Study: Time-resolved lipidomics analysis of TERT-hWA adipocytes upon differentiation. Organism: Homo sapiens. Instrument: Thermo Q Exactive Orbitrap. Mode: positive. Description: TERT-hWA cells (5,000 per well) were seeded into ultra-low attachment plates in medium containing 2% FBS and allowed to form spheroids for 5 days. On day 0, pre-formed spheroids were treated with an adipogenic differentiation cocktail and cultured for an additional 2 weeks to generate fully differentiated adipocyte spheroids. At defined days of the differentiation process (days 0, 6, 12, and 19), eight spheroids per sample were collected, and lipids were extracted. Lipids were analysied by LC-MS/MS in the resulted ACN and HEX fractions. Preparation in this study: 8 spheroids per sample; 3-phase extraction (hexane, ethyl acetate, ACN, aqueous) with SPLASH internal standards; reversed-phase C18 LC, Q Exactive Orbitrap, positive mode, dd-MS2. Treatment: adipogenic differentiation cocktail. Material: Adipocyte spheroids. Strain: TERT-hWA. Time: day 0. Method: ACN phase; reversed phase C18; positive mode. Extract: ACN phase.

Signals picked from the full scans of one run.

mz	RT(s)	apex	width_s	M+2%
463.1311	1380	5.1e4	11	-
507.8596	1380	4.5e4	21	-
367.2099	1380	4.2e4	19	-
311.2947	1380	4.1e4	37	-
336.2382	1383	5.0e4	90	-
845.8005	1383	5.0e4	37	-
307.1517	1385	4.7e4	13	-
688.5213	1385	4.2e4	21	-
585.4769	1385	4.1e4	16	-
322.2955	1388	4.9e4	48	-
514.8763	1388	4.5e4	45	-
334.2228	1388	4.3e4	24	-
307.3040	1388	3.9e4	13	-
709.8259	1390	8.1e4	875	-
604.7907	1390	5.4e4	93	-
421.8890	1393	4.8e4	13	-
555.1772	1393	4.7e4	40	-
306.2639	1393	4.4e4	19	-
297.2057	1393	4.2e4	21	-
346.0320	1396	5.3e4	170	-
344.1857	1396	5.0e4	40	-
365.1938	1396	4.4e4	37	-
257.2113	1398	4.8e4	40	-
378.3216	1401	4.5e4	40	-
888.7672	1401	4.3e4	19	-
306.2426	1404	6.3e4	950	-
455.3139	1406	6.3e4	741	-
355.1733	1406	5.0e4	50	-
556.9441	1406	4.7e4	16	-
281.2111	1406	4.4e4	37	-
427.2461	1409	5.3e4	133	-
463.1314	1409	4.6e4	19	-
563.3709	1412	5.6e4	82	-
291.1568	1412	4.7e4	19	-
374.3268	1414	4.8e4	88	-
688.5218	1414	4.2e4	35	-
322.2228	1417	4.7e4	48	-
606.7881	1417	4.6e4	21	-
833.2428	1417	4.5e4	27	-
379.2532	1420	5.5e4	42	-
